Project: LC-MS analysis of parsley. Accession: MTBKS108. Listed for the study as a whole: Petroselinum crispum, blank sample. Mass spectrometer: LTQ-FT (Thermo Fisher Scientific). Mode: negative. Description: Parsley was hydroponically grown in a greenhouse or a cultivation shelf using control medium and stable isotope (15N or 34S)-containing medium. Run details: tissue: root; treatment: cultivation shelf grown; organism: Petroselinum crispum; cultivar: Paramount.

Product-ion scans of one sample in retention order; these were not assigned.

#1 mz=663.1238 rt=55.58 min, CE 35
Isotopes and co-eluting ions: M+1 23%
389.3503 53
577.2974 363
619.1738 999

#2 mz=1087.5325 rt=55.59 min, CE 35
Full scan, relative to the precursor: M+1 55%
523.4485 115
613.5332 31
701.6154 35
907.5424 57
925.5472 999
1069.5084 60

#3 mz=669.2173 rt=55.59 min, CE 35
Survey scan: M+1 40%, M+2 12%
311.1252 999
343.2498 90
357.1555 99

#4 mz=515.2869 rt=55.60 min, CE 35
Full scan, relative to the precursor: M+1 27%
178.0049 125
179.0661 97
218.1016 73
219.1351 119
233.2521 67
327.3860 127
328.2787 112
354.3572 203
371.3933 123
387.2712 322
397.4444 276
415.4096 124
423.1591 90
429.4714 66
430.3964 194
440.3329 999
454.2308 72
457.3291 149
471.4151 70
472.3513 729
486.3406 71
498.4993 520

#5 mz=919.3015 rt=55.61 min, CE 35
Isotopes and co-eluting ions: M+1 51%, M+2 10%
337.3085 72
369.4223 113
417.3583 102
547.4660 243
611.2455 87
722.5829 63
756.5822 76
772.1821 82
776.1805 72
791.3976 80
813.6607 82
838.7590 97
841.3843 135
843.3035 188
857.5916 88
861.1759 233
872.6744 85
874.3038 104
875.5404 226
889.1949 363
900.3317 190
901.3571 999

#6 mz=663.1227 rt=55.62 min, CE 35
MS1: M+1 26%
389.2808 51
415.2009 31
577.2298 346
619.2354 999

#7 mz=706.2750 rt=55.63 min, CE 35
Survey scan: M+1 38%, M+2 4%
254.1290 91
272.1379 59
288.1633 71
289.2704 47
306.0785 999
307.1326 207
389.4255 42
390.2007 34
433.1987 67
545.3112 42
578.5023 42
662.5324 85
688.3527 67
689.3553 52

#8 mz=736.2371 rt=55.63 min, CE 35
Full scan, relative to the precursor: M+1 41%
390.3695 38
470.4314 37
481.9276 42
516.2941 180
542.3464 143
560.2955 999
574.3343 70
592.4030 172
612.3817 36
630.3915 36
632.3417 70
653.8114 41
656.3517 179
674.2130 199
675.4156 43
676.1833 87
692.3825 100
700.3047 325
718.2331 431

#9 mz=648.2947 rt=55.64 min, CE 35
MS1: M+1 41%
204.1608 42
210.1008 63
254.0232 207
272.0999 999
306.0412 59
375.2837 608
479.1467 88
480.2454 255
519.2422 40
630.5093 31

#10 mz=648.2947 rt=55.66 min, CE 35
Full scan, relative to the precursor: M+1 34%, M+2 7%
203.0007 56
203.9598 51
254.1273 110
272.1763 999
306.2729 37
375.2508 424
479.1798 71
480.2685 218
604.4111 39

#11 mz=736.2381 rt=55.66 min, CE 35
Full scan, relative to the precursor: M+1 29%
482.3655 45
516.3018 143
542.2980 130
560.2932 999
574.3217 88
578.2199 47
592.3791 112
596.4673 32
612.4623 71
614.5655 33
618.3593 40
630.4033 32
656.2742 233
674.3350 310
676.2827 97
692.3868 96
700.2523 324
718.2689 546

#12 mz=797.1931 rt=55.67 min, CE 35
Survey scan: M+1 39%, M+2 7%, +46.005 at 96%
545.3131 999
778.3345 63

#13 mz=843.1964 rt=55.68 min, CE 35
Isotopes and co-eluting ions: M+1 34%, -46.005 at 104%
267.1783 136
293.3086 64
297.1258 79
306.0887 115
308.3175 80
323.2717 192
339.2570 165
341.3615 95
425.2282 180
485.3406 999
487.2514 79
598.4925 59
714.4056 76
750.3902 95
765.8367 76
782.1025 155
798.2593 127
799.2470 80
811.5341 126
824.5851 88
825.5801 204
827.8903 233

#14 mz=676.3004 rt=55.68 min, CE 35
271.9359 75
400.1650 53
403.3912 58
486.4474 99
555.0738 34
575.3779 53
588.4186 329
589.9423 55
614.3370 49
632.2951 999
644.1436 43
658.4410 73

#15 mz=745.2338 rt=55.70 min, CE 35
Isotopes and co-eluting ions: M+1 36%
269.0748 387
475.3860 82
545.2300 999
563.2507 207
701.3017 31

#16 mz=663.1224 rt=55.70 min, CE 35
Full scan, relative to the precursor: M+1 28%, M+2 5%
389.3225 84
390.2886 132
391.3434 53
577.2786 192
578.2230 314
619.2399 433
620.2640 999

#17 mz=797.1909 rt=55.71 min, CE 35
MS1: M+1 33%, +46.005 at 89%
545.2476 999
778.3320 73

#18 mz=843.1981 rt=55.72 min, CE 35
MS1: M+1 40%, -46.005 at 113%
269.2545 48
297.2877 76
306.1987 102
310.2968 47
323.2392 223
341.2699 155
383.2521 70
425.1412 124
427.1898 50
485.2375 999
535.9257 63
607.6158 218
657.1895 50
724.3281 49
780.9615 46
782.5535 67
798.0349 122
799.2519 230
807.1616 55
824.2874 197
825.4603 156
828.2222 113

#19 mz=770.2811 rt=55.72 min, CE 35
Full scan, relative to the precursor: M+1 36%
272.0769 34
306.1133 389
431.2413 215
497.2349 40
546.2915 113
593.8948 43
652.3403 36
676.1115 65
678.3622 153
694.2357 73
702.3629 85
708.3156 99
720.3115 359
726.3097 170
738.3152 999
752.0721 43

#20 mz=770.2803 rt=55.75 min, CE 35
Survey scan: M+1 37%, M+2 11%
306.1611 319
431.3159 111
497.3134 35
546.3047 66
564.3943 42
594.2556 37
640.3948 35
652.3456 45
678.3239 175
682.2662 34
694.3490 60
702.3430 85
708.2512 67
720.2110 334
726.1678 220
738.2328 999
752.4468 64

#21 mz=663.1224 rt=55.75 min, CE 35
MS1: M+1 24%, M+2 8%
389.3447 154
390.3307 296
391.3699 71
577.2481 246
578.3008 325
619.2216 741
620.2466 999
646.2567 36

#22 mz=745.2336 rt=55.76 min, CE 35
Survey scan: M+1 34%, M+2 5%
269.1643 453
270.1188 218
475.1993 83
476.4202 52
545.2435 519
546.2315 999
563.2522 107
564.3638 249
626.3633 55
702.4377 59
728.3024 97

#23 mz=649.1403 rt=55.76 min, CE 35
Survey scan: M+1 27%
210.0463 61
211.1736 53
254.0051 118
255.2488 77
272.1529 999
273.0898 420
274.2757 67
360.1656 53
376.3967 178
377.3923 120
450.4077 47
473.3469 37
486.1575 59
520.3847 55
559.4123 51
561.2917 89
562.7022 50
601.3320 62
603.2605 91
605.5455 224
606.3649 661
627.2808 59

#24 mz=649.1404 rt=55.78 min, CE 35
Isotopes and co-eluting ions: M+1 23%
254.1862 188
272.1400 999
273.1994 44
306.2172 76
375.3356 407
376.4114 76
603.3743 49
604.8185 136
605.5110 267
630.3207 43

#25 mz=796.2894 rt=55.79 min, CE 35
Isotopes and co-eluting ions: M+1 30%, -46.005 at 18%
254.1581 60
272.0018 34
288.2019 39
323.1673 74
341.2148 35
375.2299 84
452.2997 67
470.3235 83
486.3380 119
504.1937 190
520.1535 63
538.2492 125
598.1820 53
667.4495 415
733.7470 35
744.3905 62
751.3868 63
752.4380 94
760.4169 53
762.4144 57
777.3082 93
778.3466 999

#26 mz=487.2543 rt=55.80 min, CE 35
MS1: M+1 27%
141.8719 119
200.2006 117
247.1645 122
301.2342 164
305.1875 118
311.3789 110
325.1038 229
381.3357 203
391.2246 107
401.3100 266
405.2419 125
412.4794 179
419.2406 540
425.4888 110
427.1560 150
441.1356 729
443.3427 999
444.4427 213
449.3148 381
467.1828 114
469.2605 266
472.3898 486

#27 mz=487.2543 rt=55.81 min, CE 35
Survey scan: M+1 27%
253.2343 148
271.2209 110
283.1958 111
305.2986 69
306.7031 36
316.8198 58
326.2523 97
341.2108 62
381.1066 750
382.2685 86
393.2482 110
399.2951 50
409.4325 46
412.1815 160
417.7025 33
443.1756 999
444.2043 47
445.0464 395
447.1719 292
453.5014 93
471.3545 333
475.3524 42

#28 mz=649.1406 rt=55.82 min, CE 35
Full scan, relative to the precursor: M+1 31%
254.0860 161
272.2349 861
273.1826 96
375.3735 248
376.4015 101
496.4119 83
519.4006 60
602.9794 81
604.3141 89
605.3091 999
607.3632 48
630.7886 49
631.5096 39

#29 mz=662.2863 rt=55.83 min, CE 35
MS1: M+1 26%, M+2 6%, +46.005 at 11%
389.2735 999
644.1788 37

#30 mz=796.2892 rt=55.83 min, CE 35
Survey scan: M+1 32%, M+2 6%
254.1617 68
288.0542 38
306.2462 49
323.1971 44
375.1727 93
452.2976 100
470.3965 40
486.1528 127
504.2902 262
520.1724 48
538.2145 109
546.2747 35
649.2230 52
667.4046 282
733.3459 36
734.3314 111
744.3265 73
752.4385 130
760.2625 47
762.3286 94
764.5103 46
778.2509 999

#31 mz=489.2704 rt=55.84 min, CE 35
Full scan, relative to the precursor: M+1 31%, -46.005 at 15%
224.9744 87
253.0766 273
282.9788 57
305.0062 235
326.3215 76
333.1201 60
340.9962 106
357.9684 85
381.1268 850
382.1348 100
391.1182 79
403.3996 103
409.2878 180
412.1892 131
422.8242 188
426.1606 107
443.2052 999
445.3961 114
447.2253 76
453.3040 74
454.2433 100
471.3249 274

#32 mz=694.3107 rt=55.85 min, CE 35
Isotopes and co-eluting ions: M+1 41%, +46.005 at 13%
254.1407 119
272.0301 163
418.3544 65
421.3702 261
455.3664 42
462.3395 119
531.3412 409
565.3076 999
676.3300 216

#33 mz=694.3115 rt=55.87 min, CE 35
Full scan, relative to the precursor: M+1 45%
254.1525 153
272.1359 252
387.3958 36
418.3361 51
421.3028 351
455.2786 33
462.2115 199
487.3655 48
531.4235 431
565.2949 999
649.7349 31
676.2908 207

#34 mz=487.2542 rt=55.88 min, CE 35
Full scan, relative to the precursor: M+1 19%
283.1118 184
307.0846 183
325.1534 446
341.3305 262
356.9913 251
366.0501 542
371.1331 441
378.4096 121
385.7210 286
389.1159 130
391.3073 297
401.3739 511
412.9357 451
415.1162 114
423.9918 281
426.9941 216
441.2498 599
443.5413 317
445.3190 521
451.2497 604
469.2202 999
472.3325 504

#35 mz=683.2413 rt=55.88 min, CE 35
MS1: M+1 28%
209.9887 94
254.0746 368
265.1626 106
272.1433 701
289.2530 37
291.1578 105
304.1080 185
306.0340 173
353.3136 117
410.2167 273
507.2044 34
518.3524 103
546.9341 32
554.3204 613
562.1805 43
587.3442 44
596.3200 200
605.0137 40
621.3132 43
639.1828 75
665.3450 999

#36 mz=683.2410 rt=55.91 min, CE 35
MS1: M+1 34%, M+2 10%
210.1352 94
254.1464 622
265.2137 59
272.2069 593
291.2439 75
304.2294 179
306.0284 109
353.0878 138
410.2876 267
417.1938 51
433.2070 46
484.2621 45
518.2896 254
553.7037 35
554.3422 699
562.2188 91
564.2252 63
578.1449 31
596.1985 131
621.3078 31
639.4304 93
665.2266 999

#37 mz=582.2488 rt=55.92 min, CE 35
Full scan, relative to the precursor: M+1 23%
178.9701 63
254.0365 432
272.1375 629
279.2284 40
288.0885 149
300.2126 37
306.1726 999
309.0167 146
344.2705 30
395.9802 34
412.0767 33
420.0877 39
435.4733 37
453.4015 37
538.2127 84
546.2778 53
550.3300 35
552.5966 37
563.7807 42
564.4035 610

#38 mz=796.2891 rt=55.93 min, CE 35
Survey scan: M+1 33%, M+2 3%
254.0424 81
288.1575 70
323.1635 62
375.2676 151
452.3279 81
470.2192 70
486.3025 179
504.2772 255
538.2581 100
545.2729 263
598.2130 65
667.3198 265
668.4285 109
734.3874 83
744.2939 69
752.3482 99
753.5261 57
760.3647 65
761.2700 53
762.3334 71
778.2829 999
779.4307 485

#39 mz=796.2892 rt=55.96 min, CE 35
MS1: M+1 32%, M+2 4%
254.0715 53
288.1446 58
323.2129 62
375.1884 123
442.3400 44
452.2569 91
470.3191 51
486.2367 141
504.2440 298
505.3797 70
520.1735 44
538.3064 111
545.2291 151
598.3259 82
667.3071 312
668.3948 92
734.4178 78
744.3911 74
752.3699 75
762.3820 75
778.2971 999
779.2548 463

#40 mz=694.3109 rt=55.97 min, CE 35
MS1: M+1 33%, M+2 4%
254.1827 212
255.2319 55
272.0965 481
273.0455 118
355.4200 42
418.4064 131
419.4991 112
421.3832 313
422.4070 212
455.4495 94
462.2256 326
463.3442 164
487.3318 92
491.3085 43
531.3084 425
532.3326 590
564.6039 53
565.2823 989
566.3350 999
662.5641 90
676.3351 311
677.3012 493

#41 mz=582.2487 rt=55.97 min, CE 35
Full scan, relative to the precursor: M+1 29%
179.0859 93
209.9656 117
254.1046 301
272.1630 442
288.2590 85
306.1448 999
309.2049 86
520.4445 40
538.5683 163
546.3190 56
550.3067 35
557.8364 49
564.1782 215

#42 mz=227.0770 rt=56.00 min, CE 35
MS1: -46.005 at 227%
181.1272 999
182.9740 43
207.0493 34
209.0901 48

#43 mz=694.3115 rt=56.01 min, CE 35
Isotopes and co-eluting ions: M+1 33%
254.1214 140
255.0622 77
272.0789 409
273.2036 84
337.2395 56
386.2072 57
421.4949 352
422.3911 196
462.2578 259
463.2714 232
488.4557 86
519.7290 65
531.2621 471
532.3552 358
565.3704 999
566.2557 910
596.7137 61
648.8167 126
651.1404 94
651.7742 54
676.3839 251
677.2503 439

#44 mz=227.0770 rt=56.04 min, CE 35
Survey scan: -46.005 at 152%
181.1029 999
183.0900 31
207.1015 34
209.1299 39

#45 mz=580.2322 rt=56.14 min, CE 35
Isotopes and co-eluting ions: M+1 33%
254.0592 90
272.1637 325
288.1933 50
289.2186 48
304.1812 33
306.1985 408
307.1508 79
358.3757 33
412.0964 54
451.4969 48
452.4725 42
457.5011 48
466.4293 35
484.2792 56
494.3118 33
500.3306 211
502.1146 43
518.2964 301
534.3234 31
535.7515 116
536.4185 999
562.1232 235

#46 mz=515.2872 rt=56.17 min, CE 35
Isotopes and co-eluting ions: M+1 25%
177.0738 56
178.0178 85
218.1554 56
219.1784 64
244.2333 35
250.1845 107
260.2336 48
295.1926 46
311.3888 41
327.3562 190
343.3516 97
354.1752 216
370.3637 53
386.3628 195
396.3576 253
414.3670 251
422.3980 58
429.4740 137
439.4045 999
456.3619 160
471.3449 595
497.3885 438

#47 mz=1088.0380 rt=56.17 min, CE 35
455.4631 47
523.5157 41
549.4698 59
731.6157 61
745.5326 44
925.5757 999
926.5773 51

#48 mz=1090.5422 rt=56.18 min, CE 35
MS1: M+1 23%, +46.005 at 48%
455.4695 57
456.4333 63
457.5332 31
549.5576 33
550.5249 52
551.5002 69
552.6182 34
732.9055 33
733.5821 84
747.5452 71
748.6398 56
777.5983 36
925.5895 68
926.6536 453
927.5679 999
928.5656 956
970.4812 35

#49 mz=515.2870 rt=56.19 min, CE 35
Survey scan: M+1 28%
178.1257 140
218.1089 135
219.0942 44
250.2064 125
274.0766 40
291.2522 52
311.3846 85
327.2419 332
343.2613 175
354.2306 317
370.4180 103
396.3701 286
397.3183 44
398.3171 42
414.3248 328
422.4337 41
428.4406 65
429.4103 172
439.4244 999
456.4229 145
471.3170 679
497.4479 417

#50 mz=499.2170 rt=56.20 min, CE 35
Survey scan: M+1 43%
152.9952 98
161.0985 83
164.9680 89
185.0601 203
189.0168 100
266.9773 260
291.2153 83
297.1923 493
309.1919 187
315.2469 69
328.3989 62
413.1346 54
425.2005 84
437.2938 109
441.3409 64
453.2591 66
455.3412 517
457.4962 98
463.3936 79
469.3211 999
481.5572 230
482.7334 92

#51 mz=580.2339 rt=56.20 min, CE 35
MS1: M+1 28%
253.9041 203
272.1332 250
306.1320 315
307.2301 188
325.1671 32
400.9620 30
417.3303 179
418.2941 108
447.0969 36
451.2794 36
452.2655 32
472.0070 32
482.2524 45
500.1762 50
502.0793 46
518.3024 44
520.0197 36
533.9896 136
536.2628 999
549.0575 56
561.4651 39
562.2072 139

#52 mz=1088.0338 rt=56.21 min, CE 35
455.4693 48
523.4199 51
549.4952 77
551.5944 31
731.5551 63
745.5155 61
793.6605 32
925.5574 999
926.5140 67

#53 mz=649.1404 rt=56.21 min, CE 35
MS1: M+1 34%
272.1327 330
273.1992 158
297.1536 66
306.1793 122
375.3208 80
376.2684 149
417.5062 105
433.3202 90
473.5097 74
498.5187 87
519.2029 86
520.2917 109
521.9105 137
561.7297 183
574.7156 88
585.8931 142
604.0398 185
604.9303 102
606.2844 999
627.4216 141
629.6999 130
631.6293 113

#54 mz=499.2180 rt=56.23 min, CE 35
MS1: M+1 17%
160.9739 43
165.1587 50
185.2311 114
189.1416 49
206.8365 32
254.1454 33
267.1121 88
289.1317 46
291.1262 114
297.2051 391
309.3727 34
328.3857 72
333.2293 31
425.0738 65
437.3522 52
452.8660 115
455.0723 140
457.2313 34
462.2795 36
463.3706 61
469.2966 999
481.1538 154

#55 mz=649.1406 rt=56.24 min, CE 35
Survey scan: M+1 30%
237.1145 79
267.1674 42
299.0788 125
399.2375 999
431.1187 142
607.2758 42
628.6084 35

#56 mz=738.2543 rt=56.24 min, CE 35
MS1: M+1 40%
272.1760 92
304.0558 107
306.0403 221
347.3766 36
415.2830 45
431.3825 45
518.6171 32
562.2206 432
605.4798 31
634.3303 62
646.2668 30
658.2747 123
660.3214 74
676.6861 61
678.2537 999
692.3608 32
694.2326 140
720.1771 397

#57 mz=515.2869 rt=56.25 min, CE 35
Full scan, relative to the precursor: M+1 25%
178.0495 226
179.0727 79
218.2212 106
219.1059 133
327.3467 139
328.3395 258
344.2120 95
354.3010 173
355.3466 293
386.2051 92
387.3242 251
397.4064 221
414.4387 109
415.4501 222
422.7873 102
423.4664 116
430.0079 121
440.3723 999
457.3320 208
471.3854 198
472.3759 927
498.3289 603

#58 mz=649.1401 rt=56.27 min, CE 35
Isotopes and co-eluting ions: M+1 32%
237.0945 55
285.0647 31
299.1988 138
399.1529 999
431.2250 129
607.4129 35
621.3926 33

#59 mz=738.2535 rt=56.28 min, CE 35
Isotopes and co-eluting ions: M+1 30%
272.1263 94
304.3073 174
306.1139 223
371.1728 51
385.4368 43
398.3355 54
433.2822 52
465.3766 50
562.3151 442
564.2438 99
609.2629 64
620.3539 154
632.3222 43
652.2099 68
676.3996 189
678.3354 999
690.3326 62
692.0250 64
694.1910 223
702.4478 81
708.5078 61
720.2523 936

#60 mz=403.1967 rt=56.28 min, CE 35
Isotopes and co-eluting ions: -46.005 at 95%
133.1647 94
219.2348 42
257.1054 83
274.9254 125
297.2478 61
307.2042 144
311.0269 155
314.1949 76
315.1417 100
339.3701 256
342.0237 40
343.3138 143
351.3445 48
353.2503 114
357.1629 999
359.1958 453
360.3917 149
367.1935 353
373.3066 58
375.2829 115
384.2644 69
385.1295 500

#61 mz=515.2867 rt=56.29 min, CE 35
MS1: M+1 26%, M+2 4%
178.0911 143
250.2340 85
291.3150 65
327.3530 90
328.3232 178
344.4055 113
354.2622 115
355.2518 138
387.3244 140
396.4502 158
397.3405 202
413.4562 74
415.4717 240
430.3083 68
439.7746 132
440.4606 962
456.4550 116
457.3666 65
472.2435 999
497.2501 65
498.4443 434
499.3389 128

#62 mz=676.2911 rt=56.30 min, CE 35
210.0817 34
254.1035 150
272.1747 999
306.1683 130
403.3478 436
407.1452 38
588.1435 47
590.0538 41
613.4557 30
630.0791 63
632.4720 90
644.3160 575
658.3556 120

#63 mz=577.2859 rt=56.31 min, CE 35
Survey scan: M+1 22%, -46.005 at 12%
179.9857 34
239.1785 32
271.1352 47
353.3365 30
373.1342 139
401.3960 53
411.3365 30
443.0039 32
455.2054 129
459.7134 65
515.4491 145
531.4346 999
533.1513 149
535.5236 60
541.0799 39
543.3190 31
545.1041 30
555.9828 75
559.1641 209
560.4496 40
561.8801 59
